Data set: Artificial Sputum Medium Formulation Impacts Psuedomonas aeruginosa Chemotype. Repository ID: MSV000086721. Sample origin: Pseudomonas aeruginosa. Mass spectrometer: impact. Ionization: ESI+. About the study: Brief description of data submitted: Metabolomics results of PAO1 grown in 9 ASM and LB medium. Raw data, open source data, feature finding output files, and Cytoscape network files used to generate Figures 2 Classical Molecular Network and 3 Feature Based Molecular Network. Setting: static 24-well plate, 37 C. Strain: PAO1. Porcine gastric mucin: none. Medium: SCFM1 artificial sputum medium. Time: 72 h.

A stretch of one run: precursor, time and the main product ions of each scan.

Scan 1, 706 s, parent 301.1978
strong (>30%): 301.1971
medium (5-30%): 255.1628 249.1803 172.1321 160.0735 157.0662 117.0781 81.0693
weak (<5%): 199.0441

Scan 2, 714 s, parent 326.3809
strong (>30%): 326.3810
medium (5-30%): 186.2234
weak (<5%): 273.9660 268.2662 243.1656 225.1110 215.1171 195.0988 184.2080 85.1023

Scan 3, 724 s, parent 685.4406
strong (>30%): 685.4395
medium (5-30%): 683.4362
weak (<5%): 683.3699 674.2640 491.2593 468.8096 167.1488

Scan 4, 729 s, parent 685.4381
strong (>30%): 685.4366
weak (<5%): 683.2231 133.9796

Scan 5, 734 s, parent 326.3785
strong (>30%): 326.3781
medium (5-30%): 186.2221
weak (<5%): 267.1223 245.9582 241.0057 237.0794 229.1045 223.0940 187.2238 186.9941 158.0862 137.0582

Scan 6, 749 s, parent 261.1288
strong (>30%): 175.0597
medium (5-30%): 261.1279 188.0690 175.0891 162.0929 148.0685 107.0875 105.0689

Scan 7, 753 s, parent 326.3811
strong (>30%): 326.3803
medium (5-30%): 186.2222
weak (<5%): 243.1580 227.1068 214.0906 211.2072 191.0650 184.2094 183.0681 177.0119 174.0126 166.0115 157.0836 143.0830 137.1313 121.0632 120.9888 98.9840

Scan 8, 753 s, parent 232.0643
strong (>30%): 232.0654
medium (5-30%): 144.9949 128.1057 120.9946
weak (<5%): 190.1014 146.9898 131.0491 126.0954

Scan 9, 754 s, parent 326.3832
strong (>30%): 326.3836
medium (5-30%): 186.2239
weak (<5%): 268.2679 245.9680 187.2261 187.1111 184.8900 184.2090 174.0222 127.1142 104.9942 80.9499 71.0953

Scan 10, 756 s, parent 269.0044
strong (>30%): 136.0643 104.9937
weak (<5%): 156.1837

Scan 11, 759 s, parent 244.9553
strong (>30%): 104.9919 80.9478
medium (5-30%): 184.8903 113.0919
weak (<5%): 184.9819 164.9421 162.9545 111.0437 86.0958 82.9436 70.0643

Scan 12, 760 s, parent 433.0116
strong (>30%): 186.9978 104.9932
medium (5-30%): 269.0023

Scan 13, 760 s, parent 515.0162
strong (>30%): 269.0029 186.9978 104.9932
weak (<5%): 270.0054 188.0018

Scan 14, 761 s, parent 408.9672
strong (>30%): 186.9984 104.9933
medium (5-30%): 269.0024 244.9572 163.0358 162.9523 162.0517 80.9489
weak (<5%): 82.9448

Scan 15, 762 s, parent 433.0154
strong (>30%): 186.9993 104.9941
medium (5-30%): 269.0053

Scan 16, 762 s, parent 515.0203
strong (>30%): 269.0049 186.9994 104.9941
weak (<5%): 188.0031

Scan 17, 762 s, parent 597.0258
strong (>30%): 269.0047 186.9994 104.9942
medium (5-30%): 270.0084
weak (<5%): 188.0040

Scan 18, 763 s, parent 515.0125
strong (>30%): 269.0000 186.9963 104.9925
weak (<5%): 187.9996

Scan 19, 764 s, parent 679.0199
strong (>30%): 269.0006 186.9962
medium (5-30%): 433.0084 351.0046 270.0049 104.9924

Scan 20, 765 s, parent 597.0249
strong (>30%): 269.0046 186.9993 104.9943
weak (<5%): 270.0088 188.0028

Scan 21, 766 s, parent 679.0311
strong (>30%): 269.0043 186.9991
medium (5-30%): 433.0131 351.0102 270.0081 104.9941

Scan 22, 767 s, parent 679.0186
strong (>30%): 268.9995 186.9955
medium (5-30%): 433.0075 270.0032 104.9921

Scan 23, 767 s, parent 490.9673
strong (>30%): 244.9563 186.9968 104.9927
medium (5-30%): 326.0537 269.0004 246.9545 187.9987 176.0657 164.0287 163.0341 162.9529 162.0511 80.9472
weak (<5%): 167.0077 82.9453

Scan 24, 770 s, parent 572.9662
strong (>30%): 268.9979 244.9532 186.9947 104.9913
medium (5-30%): 408.9620 270.0043 246.9496 228.9839 187.9955 164.0304 149.9910 134.0207 80.9470
weak (<5%): 202.9695 150.0181 120.9879

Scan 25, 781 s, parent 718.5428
strong (>30%): 578.5209 577.5185
medium (5-30%): 579.5256 576.5073 575.5074 282.2792 239.2357 137.1315
weak (<5%): 109.1020 97.0992 95.0867

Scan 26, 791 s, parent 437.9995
strong (>30%): 333.9905 289.0082
medium (5-30%): 335.9835 334.9913 307.0194 301.1245 301.0106 291.0110 290.0146 287.0160 286.9970 276.9330 275.9959 274.9944 211.8963 146.0598
weak (<5%): 305.0825 188.9927

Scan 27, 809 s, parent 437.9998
strong (>30%): 333.9891 289.0092
medium (5-30%): 334.9892 307.0203 301.0104 290.0114 287.0168 276.9334 274.9935 215.8843 84.0806
weak (<5%): 340.1388 332.9852 308.0222 234.9559

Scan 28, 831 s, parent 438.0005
strong (>30%): 289.0084
medium (5-30%): 333.9870 326.8969 307.0201 301.0102 298.9510 295.1973 290.0147 287.0174 276.9347 234.9554 216.9483 206.9415 200.9207 176.9345 154.9208 146.0591 104.9913
